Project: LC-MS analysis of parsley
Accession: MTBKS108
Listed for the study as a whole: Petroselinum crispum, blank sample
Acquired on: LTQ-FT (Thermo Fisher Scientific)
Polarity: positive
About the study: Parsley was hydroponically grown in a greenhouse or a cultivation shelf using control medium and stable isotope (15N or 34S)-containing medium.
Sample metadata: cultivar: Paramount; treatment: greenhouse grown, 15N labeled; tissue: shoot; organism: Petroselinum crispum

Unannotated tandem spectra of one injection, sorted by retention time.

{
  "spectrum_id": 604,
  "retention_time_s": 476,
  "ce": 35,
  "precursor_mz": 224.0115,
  "Mz": [153.019, 164.028, 164.984, 177.031, 178.049, 179.989, 180.934, 182.896, 194.073, 195.056, 196.105, 205.940, 207.058, 208.041],
  "rel_int": [5, 2, 3, 2, 4, 2, 1, 100, 2, 3, 6, 13, 34, 14]
}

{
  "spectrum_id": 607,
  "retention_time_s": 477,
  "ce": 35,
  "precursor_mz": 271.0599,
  "Mz": [121.023, 147.087, 153.010, 154.074, 160.908, 173.061, 177.145, 203.069, 211.983, 223.072, 225.101, 227.098, 229.090, 229.954, 235.041, 243.136, 252.216, 253.190],
  "rel_int": [2, 4, 16, 2, 2, 3, 2, 100, 5, 2, 6, 2, 9, 9, 5, 5, 5, 24]
}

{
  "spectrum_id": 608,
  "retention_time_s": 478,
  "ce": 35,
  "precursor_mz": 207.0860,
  "Mz": [68.961, 82.945, 88.993, 111.015, 123.153, 128.953, 133.058, 145.042, 146.953, 149.028, 151.082, 161.121, 165.016, 175.190, 176.072, 177.062, 179.111, 189.000],
  "rel_int": [3, 2, 23, 5, 2, 10, 49, 30, 9, 4, 100, 7, 6, 3, 3, 3, 9, 51]
}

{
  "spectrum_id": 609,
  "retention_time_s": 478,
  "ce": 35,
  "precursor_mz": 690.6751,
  "Mz": [649.643, 654.359, 674.599, 676.201],
  "rel_int": [55, 77, 100, 47]
}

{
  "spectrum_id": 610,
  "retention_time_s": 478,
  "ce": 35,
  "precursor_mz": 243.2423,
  "Mz": [103.095, 119.114, 134.995, 153.089, 165.089, 181.117, 182.913, 187.050, 197.073, 198.135, 199.129, 201.154, 201.979, 207.083, 215.092, 216.140, 225.129, 226.906],
  "rel_int": [3, 3, 5, 6, 5, 2, 12, 4, 24, 67, 12, 12, 39, 8, 27, 2, 100, 5]
}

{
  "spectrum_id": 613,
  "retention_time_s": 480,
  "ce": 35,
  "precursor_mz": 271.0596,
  "Mz": [109.089, 119.138, 147.076, 152.911, 153.946, 187.113, 193.154, 203.079, 211.235, 212.035, 215.164, 225.110, 227.141, 229.102, 229.964, 235.133, 243.135, 253.081],
  "rel_int": [3, 2, 3, 9, 3, 2, 2, 100, 3, 2, 2, 8, 4, 7, 6, 3, 4, 27]
}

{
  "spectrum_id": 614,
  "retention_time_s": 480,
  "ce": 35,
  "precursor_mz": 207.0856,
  "Mz": [88.986, 101.042, 107.085, 111.017, 123.072, 128.958, 133.064, 137.040, 145.085, 146.936, 148.955, 150.938, 160.977, 163.018, 176.085, 177.118, 179.030, 189.042],
  "rel_int": [22, 4, 3, 4, 2, 14, 53, 3, 29, 16, 4, 100, 5, 3, 3, 3, 4, 73]
}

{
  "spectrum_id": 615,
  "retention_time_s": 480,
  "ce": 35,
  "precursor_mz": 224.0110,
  "Mz": [108.965, 120.929, 136.949, 151.882, 153.083, 177.055, 177.927, 181.016, 182.902, 193.092, 195.101, 196.051, 200.830, 202.785, 205.061, 207.117, 208.066, 209.999],
  "rel_int": [2, 1, 2, 3, 3, 2, 7, 2, 100, 4, 4, 3, 8, 1, 5, 33, 10, 2]
}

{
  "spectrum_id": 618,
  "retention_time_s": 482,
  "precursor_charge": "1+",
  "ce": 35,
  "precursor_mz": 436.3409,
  "Mz": [148.957, 167.068, 390.943, 418.353],
  "rel_int": [3, 1, 100, 2]
}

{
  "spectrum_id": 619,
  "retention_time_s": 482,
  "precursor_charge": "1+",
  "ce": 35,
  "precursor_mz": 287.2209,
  "Mz": [124.901, 150.995, 166.916, 174.847, 176.158, 187.047, 203.041, 222.841, 225.011, 227.198, 231.195, 241.046, 241.872, 246.181, 262.787, 268.196, 269.146, 272.293],
  "rel_int": [11, 4, 4, 14, 7, 6, 100, 10, 22, 5, 11, 11, 6, 6, 7, 22, 57, 6]
}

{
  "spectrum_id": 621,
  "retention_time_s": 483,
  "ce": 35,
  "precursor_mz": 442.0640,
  "Mz": [225.139, 246.826, 315.329, 338.333, 343.851, 362.147, 365.303, 367.727, 370.225, 382.355, 396.048, 398.863, 400.736, 401.424, 413.730],
  "rel_int": [13, 40, 14, 36, 19, 85, 26, 40, 32, 23, 100, 22, 37, 20, 33]
}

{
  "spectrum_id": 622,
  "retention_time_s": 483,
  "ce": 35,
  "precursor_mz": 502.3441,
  "Mz": [220.245, 276.210, 277.049, 411.462, 415.307, 439.946, 443.243, 448.493, 455.978, 460.760, 461.770, 485.300],
  "rel_int": [22, 22, 34, 62, 22, 18, 29, 18, 66, 100, 34, 22]
}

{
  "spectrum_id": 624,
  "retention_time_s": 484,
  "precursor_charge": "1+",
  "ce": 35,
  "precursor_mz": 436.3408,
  "Mz": [149.147, 278.744, 390.240, 391.050],
  "rel_int": [2, 2, 6, 100]
}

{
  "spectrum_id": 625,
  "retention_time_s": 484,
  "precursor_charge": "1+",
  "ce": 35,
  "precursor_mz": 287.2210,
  "Mz": [124.923, 149.149, 174.987, 177.201, 187.136, 189.056, 199.111, 201.196, 203.090, 213.247, 222.960, 224.890, 226.868, 229.227, 241.149, 259.158, 269.180, 270.221],
  "rel_int": [5, 5, 14, 6, 6, 4, 9, 10, 100, 9, 31, 28, 16, 4, 9, 11, 67, 6]
}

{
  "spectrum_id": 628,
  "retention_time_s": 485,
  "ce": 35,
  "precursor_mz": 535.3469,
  "Mz": [265.025, 266.998, 281.006, 285.156, 298.730, 393.750, 443.350, 489.241, 489.918, 491.029, 516.481, 519.356],
  "rel_int": [3, 9, 32, 2, 3, 1, 3, 2, 2, 1, 4, 100]
}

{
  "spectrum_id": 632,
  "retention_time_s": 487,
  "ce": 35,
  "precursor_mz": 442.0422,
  "Mz": [196.228, 233.160, 270.135, 315.093, 366.043, 368.060, 379.445, 396.160, 397.098, 398.721, 401.289, 402.177, 406.501, 414.254, 422.896, 423.729],
  "rel_int": [23, 28, 51, 18, 13, 12, 28, 10, 47, 40, 100, 13, 14, 21, 30, 48]
}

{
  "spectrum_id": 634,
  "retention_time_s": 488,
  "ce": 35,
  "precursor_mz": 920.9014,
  "Mz": [566.057, 662.774, 677.980, 790.035],
  "rel_int": [21, 39, 100, 26]
}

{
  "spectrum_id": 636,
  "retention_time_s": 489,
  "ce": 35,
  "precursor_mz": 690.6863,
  "Mz": [560.121, 638.773],
  "rel_int": [100, 56]
}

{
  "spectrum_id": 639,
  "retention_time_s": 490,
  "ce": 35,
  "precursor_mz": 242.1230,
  "Mz": [142.989, 143.988, 154.128, 160.037, 176.168, 183.127, 196.055, 198.841, 200.847, 207.079, 209.975, 211.897, 213.954, 218.850, 223.221, 224.216, 225.114, 227.083],
  "rel_int": [7, 2, 2, 4, 4, 3, 6, 3, 100, 2, 2, 7, 5, 4, 3, 45, 17, 4]
}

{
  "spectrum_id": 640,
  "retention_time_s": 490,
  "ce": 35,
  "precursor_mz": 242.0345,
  "Mz": [144.945, 162.055, 167.137, 172.055, 173.898, 179.179, 182.021, 182.915, 196.207, 197.053, 198.172, 199.180, 200.882, 201.963, 224.099, 225.189, 226.825, 232.104],
  "rel_int": [5, 5, 9, 16, 9, 7, 7, 6, 9, 28, 6, 14, 100, 5, 60, 23, 16, 12]
}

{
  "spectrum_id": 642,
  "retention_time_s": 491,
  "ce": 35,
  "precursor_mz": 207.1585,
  "Mz": [89.024, 101.045, 106.919, 110.998, 123.065, 128.939, 133.069, 145.063, 146.970, 149.041, 151.076, 160.890, 162.903, 165.065, 165.932, 176.108, 177.056, 189.070],
  "rel_int": [24, 4, 3, 5, 3, 12, 56, 38, 12, 4, 100, 5, 4, 3, 2, 4, 3, 70]
}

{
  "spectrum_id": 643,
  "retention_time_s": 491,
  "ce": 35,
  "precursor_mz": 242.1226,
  "Mz": [80.986, 97.025, 108.898, 144.918, 152.936, 154.111, 171.057, 179.023, 181.163, 183.084, 197.047, 200.861, 206.071, 211.918, 214.230, 218.878, 224.184, 225.180],
  "rel_int": [2, 4, 2, 2, 3, 4, 6, 3, 2, 16, 7, 100, 7, 2, 4, 2, 33, 10]
}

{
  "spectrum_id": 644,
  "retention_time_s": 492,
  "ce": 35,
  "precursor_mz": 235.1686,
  "Mz": [72.956, 100.903, 104.912, 118.923, 123.111, 144.971, 171.005, 175.099, 179.106, 189.118, 190.899, 193.998, 207.105, 211.776, 217.065, 218.179],
  "rel_int": [1, 2, 3, 1, 11, 3, 1, 3, 100, 6, 2, 37, 7, 3, 37, 3]
}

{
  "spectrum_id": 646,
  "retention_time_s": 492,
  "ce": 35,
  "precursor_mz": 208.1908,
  "Mz": [89.031, 132.982, 134.084, 137.879, 146.066, 148.152, 149.131, 151.051, 152.011, 162.071, 166.003, 166.937, 177.032, 178.155, 179.807, 185.017, 190.092, 192.951],
  "rel_int": [15, 20, 32, 16, 20, 7, 10, 52, 59, 12, 10, 66, 8, 8, 20, 31, 100, 7]
}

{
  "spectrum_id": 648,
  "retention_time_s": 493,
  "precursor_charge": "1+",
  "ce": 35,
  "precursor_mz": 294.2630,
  "Mz": [173.094, 249.002, 252.764, 267.099, 275.949],
  "rel_int": [1, 100, 3, 1, 3]
}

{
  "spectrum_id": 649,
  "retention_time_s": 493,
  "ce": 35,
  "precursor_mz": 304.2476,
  "Mz": [111.052, 152.869, 199.143, 217.178, 219.011, 240.886, 244.303, 245.182, 254.816, 258.018, 258.917, 260.007, 262.923, 263.758, 276.310, 281.749, 287.119, 289.305],
  "rel_int": [9, 4, 5, 4, 4, 13, 3, 5, 5, 15, 28, 5, 100, 31, 4, 8, 65, 8]
}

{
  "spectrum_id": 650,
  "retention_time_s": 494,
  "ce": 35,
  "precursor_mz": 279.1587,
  "Mz": [127.132, 148.963, 151.110, 160.914, 166.898, 174.003, 189.084, 204.870, 209.003, 219.192, 223.070, 233.118, 235.745, 237.975, 243.206, 251.049, 261.015, 266.712],
  "rel_int": [4, 40, 3, 3, 19, 2, 2, 100, 3, 4, 5, 11, 3, 8, 6, 8, 27, 3]
}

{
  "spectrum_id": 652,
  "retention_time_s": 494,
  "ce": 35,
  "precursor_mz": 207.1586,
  "Mz": [88.958, 100.997, 107.019, 111.001, 128.983, 132.936, 134.989, 145.080, 146.986, 150.966, 160.959, 162.927, 164.998, 175.205, 176.113, 179.036, 189.094, 192.097],
  "rel_int": [21, 2, 3, 3, 9, 51, 2, 31, 7, 100, 5, 3, 5, 2, 4, 4, 51, 2]
}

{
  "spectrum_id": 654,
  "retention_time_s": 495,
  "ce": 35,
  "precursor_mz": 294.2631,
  "Mz": [172.968, 249.070, 252.829, 275.995],
  "rel_int": [2, 100, 1, 5]
}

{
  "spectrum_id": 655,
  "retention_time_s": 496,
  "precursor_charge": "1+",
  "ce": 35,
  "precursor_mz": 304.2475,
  "Mz": [115.079, 198.887, 204.129, 241.237, 244.068, 256.218, 257.261, 258.057, 259.155, 260.094, 260.846, 262.287, 262.916, 263.725, 280.709, 283.267, 286.099, 286.962],
  "rel_int": [2, 9, 3, 3, 2, 5, 2, 5, 9, 3, 2, 4, 73, 6, 12, 4, 31, 100]
}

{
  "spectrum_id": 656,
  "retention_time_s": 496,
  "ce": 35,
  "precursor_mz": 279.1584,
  "Mz": [109.014, 145.039, 148.997, 163.941, 166.809, 200.998, 209.071, 215.115, 219.213, 223.050, 233.091, 234.165, 235.083, 237.191, 237.912, 243.284, 251.033, 261.084],
  "rel_int": [6, 4, 100, 6, 30, 4, 4, 5, 6, 6, 19, 4, 8, 29, 17, 16, 17, 50]
}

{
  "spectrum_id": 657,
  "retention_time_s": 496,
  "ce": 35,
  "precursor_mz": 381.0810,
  "Mz": [123.043, 197.170, 249.783, 282.944, 311.151, 317.365, 322.164, 323.343, 335.003, 339.849, 353.154, 362.972, 369.399],
  "rel_int": [5, 5, 9, 5, 5, 6, 17, 13, 28, 49, 11, 100, 7]
}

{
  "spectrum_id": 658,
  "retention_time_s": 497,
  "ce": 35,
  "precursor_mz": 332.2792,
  "Mz": [114.979, 150.193, 251.090, 253.005, 254.158, 265.195, 268.980, 273.054, 287.125, 288.044, 289.068, 289.955, 290.923, 291.936, 292.876, 304.194, 314.152, 324.047],
  "rel_int": [12, 11, 10, 16, 31, 14, 40, 25, 49, 23, 16, 32, 42, 40, 11, 17, 100, 20]
}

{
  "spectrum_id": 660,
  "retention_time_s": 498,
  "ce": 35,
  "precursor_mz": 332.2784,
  "Mz": [181.003, 191.880, 202.044, 211.133, 234.239, 253.987, 255.049, 256.163, 272.237, 286.200, 287.123, 289.241, 291.275, 296.992, 309.762, 313.214, 313.919, 314.810],
  "rel_int": [5, 5, 7, 13, 7, 13, 5, 5, 5, 17, 5, 9, 6, 6, 6, 31, 100, 20]
}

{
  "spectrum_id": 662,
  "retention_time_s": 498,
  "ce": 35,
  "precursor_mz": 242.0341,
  "Mz": [124.126, 149.172, 159.986, 167.009, 167.884, 170.985, 177.135, 196.173, 197.049, 198.209, 199.930, 200.962, 206.071, 214.123, 221.039, 223.187, 224.068, 225.135],
  "rel_int": [6, 5, 5, 7, 5, 5, 5, 16, 7, 13, 7, 100, 14, 22, 7, 17, 35, 24]
}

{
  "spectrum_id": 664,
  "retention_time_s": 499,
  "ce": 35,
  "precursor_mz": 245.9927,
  "Mz": [127.080, 145.990, 149.135, 152.000, 157.084, 171.180, 180.219, 181.062, 186.145, 187.868, 199.074, 200.028, 201.971, 202.947, 204.852, 215.193, 228.090, 228.996],
  "rel_int": [4, 5, 4, 4, 3, 18, 6, 5, 7, 4, 8, 9, 9, 6, 100, 5, 49, 20]
}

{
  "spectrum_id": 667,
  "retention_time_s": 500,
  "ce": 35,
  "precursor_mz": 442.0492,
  "Mz": [228.126, 262.299, 279.080, 287.077, 362.679, 388.433, 395.214, 395.985, 413.390, 423.789, 424.755, 427.065],
  "rel_int": [87, 28, 36, 25, 100, 74, 36, 36, 27, 82, 44, 34]
}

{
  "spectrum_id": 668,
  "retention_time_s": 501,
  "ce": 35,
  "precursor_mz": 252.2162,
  "Mz": [90.066, 151.077, 175.161, 175.961, 181.035, 184.983, 193.064, 196.061, 206.962, 209.757, 210.939, 224.046, 225.188, 234.108, 234.978],
  "rel_int": [1, 9, 1, 3, 1, 1, 2, 5, 100, 2, 5, 7, 1, 18, 6]
}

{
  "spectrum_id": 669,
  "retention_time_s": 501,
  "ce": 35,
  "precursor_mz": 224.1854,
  "Mz": [140.090, 163.038, 164.194, 165.031, 178.172, 179.152, 180.086, 182.940, 188.179, 193.121, 194.105, 196.108, 200.797, 203.776, 206.058, 207.074, 208.048, 209.994],
  "rel_int": [1, 2, 3, 7, 8, 2, 2, 100, 2, 3, 2, 3, 8, 2, 11, 75, 14, 1]
}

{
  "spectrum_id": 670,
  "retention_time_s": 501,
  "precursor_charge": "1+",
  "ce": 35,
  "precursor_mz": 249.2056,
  "Mz": [101.080, 102.115, 116.066, 118.012, 136.062, 165.161, 173.003, 174.035, 192.974, 194.151, 204.023, 207.017, 208.955, 215.048, 222.114, 226.959, 232.133, 233.000],
  "rel_int": [3, 9, 18, 6, 16, 6, 32, 100, 6, 10, 22, 5, 63, 4, 7, 11, 33, 16]
}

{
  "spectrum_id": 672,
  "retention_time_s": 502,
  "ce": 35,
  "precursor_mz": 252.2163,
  "Mz": [132.892, 150.895, 169.147, 172.066, 196.132, 206.097, 207.116, 208.197, 210.150, 210.878, 215.973, 224.153, 224.832, 228.774, 233.986, 234.810, 238.159],
  "rel_int": [2, 3, 1, 3, 5, 4, 100, 2, 7, 11, 1, 8, 1, 2, 18, 6, 1]
}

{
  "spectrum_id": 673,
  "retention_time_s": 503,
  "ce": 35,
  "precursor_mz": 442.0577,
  "Mz": [161.072, 266.897, 297.933, 315.135, 338.921, 344.044, 374.013, 379.392, 388.323, 394.955, 396.820, 398.004, 399.867, 405.686, 423.308, 424.973, 426.301],
  "rel_int": [65, 74, 46, 58, 80, 76, 68, 52, 36, 33, 72, 62, 84, 39, 43, 46, 100]
}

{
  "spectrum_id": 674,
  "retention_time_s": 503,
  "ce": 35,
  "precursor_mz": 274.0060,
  "Mz": [101.996, 135.136, 149.148, 161.945, 163.043, 176.987, 189.158, 217.252, 225.066, 226.091, 227.935, 228.987, 232.973, 245.255, 246.050, 255.922, 257.035, 258.220],
  "rel_int": [6, 8, 19, 7, 30, 31, 7, 16, 6, 32, 45, 15, 42, 28, 42, 100, 17, 9]
}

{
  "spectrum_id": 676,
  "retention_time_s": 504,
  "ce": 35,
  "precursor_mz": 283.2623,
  "Mz": [88.913, 95.019, 97.087, 108.956, 121.109, 123.117, 132.857, 135.047, 155.150, 163.020, 213.213, 225.286, 236.978, 242.097, 247.277, 255.201, 265.203, 266.989],
  "rel_int": [9, 8, 5, 11, 14, 6, 14, 19, 4, 10, 9, 5, 24, 12, 44, 5, 100, 5]
}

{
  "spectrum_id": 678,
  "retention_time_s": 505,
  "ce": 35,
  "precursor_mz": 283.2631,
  "Mz": [88.900, 94.907, 96.981, 106.906, 109.035, 121.056, 123.066, 133.009, 134.968, 149.109, 151.046, 177.076, 191.063, 236.872, 242.024, 247.233, 265.203, 266.938],
  "rel_int": [9, 8, 5, 4, 11, 4, 6, 12, 14, 11, 6, 5, 5, 38, 9, 32, 100, 8]
}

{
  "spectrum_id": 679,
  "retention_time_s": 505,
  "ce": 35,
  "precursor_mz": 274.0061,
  "Mz": [80.987, 123.143, 145.105, 176.952, 189.220, 199.235, 201.119, 210.992, 217.152, 228.122, 229.019, 232.795, 244.283, 244.967, 245.908, 251.035, 256.124, 258.191],
  "rel_int": [22, 40, 47, 31, 26, 40, 23, 30, 100, 99, 91, 61, 24, 90, 69, 28, 98, 26]
}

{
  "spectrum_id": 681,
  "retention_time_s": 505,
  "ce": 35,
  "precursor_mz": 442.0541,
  "Mz": [147.130, 199.132, 204.185, 299.223, 301.123, 320.254, 365.844, 368.085, 379.032, 395.749, 401.099, 411.673, 414.299, 424.013],
  "rel_int": [10, 25, 9, 21, 19, 9, 16, 18, 13, 13, 100, 10, 21, 14]
}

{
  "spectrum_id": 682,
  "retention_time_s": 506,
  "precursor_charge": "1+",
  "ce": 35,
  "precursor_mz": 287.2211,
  "Mz": [161.096, 163.957, 176.913, 184.866, 204.063, 208.002, 217.035, 222.811, 224.925, 227.883, 228.957, 246.840, 248.115, 252.816, 259.873, 267.997, 270.089, 271.072],
  "rel_int": [6, 17, 25, 6, 63, 6, 10, 7, 44, 11, 12, 100, 6, 10, 27, 9, 69, 31]
}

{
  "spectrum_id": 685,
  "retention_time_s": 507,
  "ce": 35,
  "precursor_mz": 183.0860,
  "Mz": [68.917, 105.006, 110.917, 123.085, 128.942, 141.899, 147.009, 155.055, 159.803, 165.021],
  "rel_int": [1, 2, 1, 3, 5, 100, 22, 1, 1, 45]
}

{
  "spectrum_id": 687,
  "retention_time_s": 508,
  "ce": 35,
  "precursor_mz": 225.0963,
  "Mz": [94.873, 100.113, 104.967, 137.003, 147.015, 165.071, 168.935, 179.112, 180.028, 181.009, 182.968, 183.973, 189.152, 197.037, 207.092, 208.172, 209.033, 211.036],
  "rel_int": [4, 3, 15, 7, 14, 8, 6, 16, 4, 3, 12, 40, 18, 9, 100, 19, 36, 4]
}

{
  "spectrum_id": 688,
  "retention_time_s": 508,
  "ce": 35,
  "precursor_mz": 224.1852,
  "Mz": [153.078, 163.976, 164.990, 176.823, 177.952, 182.839, 188.975, 192.202, 196.083, 200.761, 204.142, 206.004, 207.042, 207.962],
  "rel_int": [1, 1, 3, 2, 3, 100, 1, 1, 2, 6, 3, 11, 70, 16]
}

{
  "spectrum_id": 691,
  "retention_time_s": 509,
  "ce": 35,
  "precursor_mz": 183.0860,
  "Mz": [68.946, 98.966, 104.966, 111.021, 123.076, 128.930, 138.945, 141.872, 147.046, 159.815, 164.899],
  "rel_int": [1, 1, 1, 1, 3, 4, 1, 100, 23, 1, 40]
}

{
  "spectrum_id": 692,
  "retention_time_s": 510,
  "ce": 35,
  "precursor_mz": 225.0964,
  "Mz": [100.008, 104.984, 123.161, 147.009, 148.951, 153.186, 162.997, 164.989, 167.093, 168.853, 179.039, 182.990, 183.976, 189.135, 197.112, 207.095, 208.090, 208.995],
  "rel_int": [7, 12, 4, 16, 3, 4, 4, 12, 3, 9, 9, 13, 40, 16, 13, 100, 26, 30]
}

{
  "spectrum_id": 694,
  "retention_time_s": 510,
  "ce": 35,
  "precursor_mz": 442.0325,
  "Mz": [187.122, 229.180, 248.902, 287.094, 338.836, 341.079, 368.701, 396.380, 398.038, 401.097, 412.992, 413.898, 424.092, 433.089],
  "rel_int": [10, 8, 29, 8, 31, 18, 22, 23, 15, 63, 54, 24, 100, 39]
}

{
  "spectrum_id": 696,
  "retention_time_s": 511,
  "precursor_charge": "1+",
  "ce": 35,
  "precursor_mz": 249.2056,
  "Mz": [114.990, 116.887, 123.074, 133.048, 134.996, 159.084, 172.916, 174.863, 191.096, 193.102, 203.162, 205.001, 206.840, 207.947, 221.050, 231.071],
  "rel_int": [27, 12, 2, 2, 1, 2, 100, 9, 2, 1, 5, 2, 1, 1, 2, 17]
}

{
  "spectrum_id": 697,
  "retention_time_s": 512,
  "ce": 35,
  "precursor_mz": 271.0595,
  "Mz": [108.953, 119.093, 120.960, 144.845, 147.047, 153.004, 156.897, 197.021, 203.107, 212.023, 225.041, 229.064, 230.092, 234.751, 241.741, 243.129, 252.081, 253.135],
  "rel_int": [2, 3, 3, 3, 4, 9, 4, 2, 100, 2, 9, 11, 4, 3, 2, 3, 5, 27]
}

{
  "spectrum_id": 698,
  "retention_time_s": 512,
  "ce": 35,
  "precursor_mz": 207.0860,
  "Mz": [88.954, 101.078, 111.088, 119.009, 120.969, 123.037, 128.861, 132.971, 145.042, 146.958, 148.960, 151.013, 161.041, 165.101, 176.080, 177.099, 179.096, 189.067],
  "rel_int": [24, 3, 2, 2, 2, 3, 13, 56, 34, 11, 2, 100, 4, 5, 3, 3, 4, 53]
}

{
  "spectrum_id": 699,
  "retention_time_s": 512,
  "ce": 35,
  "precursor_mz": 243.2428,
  "Mz": [137.048, 147.116, 152.999, 157.169, 158.933, 165.129, 183.091, 185.139, 197.064, 198.164, 198.981, 201.085, 201.953, 207.257, 215.218, 222.031, 225.066, 226.106],
  "rel_int": [10, 6, 6, 7, 7, 7, 33, 6, 25, 100, 6, 27, 40, 13, 15, 6, 82, 7]
}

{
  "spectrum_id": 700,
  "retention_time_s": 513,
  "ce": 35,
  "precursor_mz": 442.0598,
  "Mz": [236.207, 255.287, 263.175, 351.882, 353.135, 363.027, 398.393, 399.321, 401.404, 413.364, 416.661, 424.240, 427.282, 432.439],
  "rel_int": [45, 58, 43, 60, 25, 40, 35, 59, 59, 45, 79, 45, 66, 100]
}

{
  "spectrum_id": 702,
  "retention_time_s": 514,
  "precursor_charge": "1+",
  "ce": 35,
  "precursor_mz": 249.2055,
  "Mz": [100.993, 116.937, 123.024, 130.886, 133.033, 134.972, 159.004, 172.983, 174.857, 189.087, 192.921, 203.015, 207.201, 208.095, 213.075, 221.029, 228.932, 230.976],
  "rel_int": [7, 11, 2, 1, 2, 1, 2, 100, 11, 2, 3, 8, 1, 1, 2, 3, 1, 16]
}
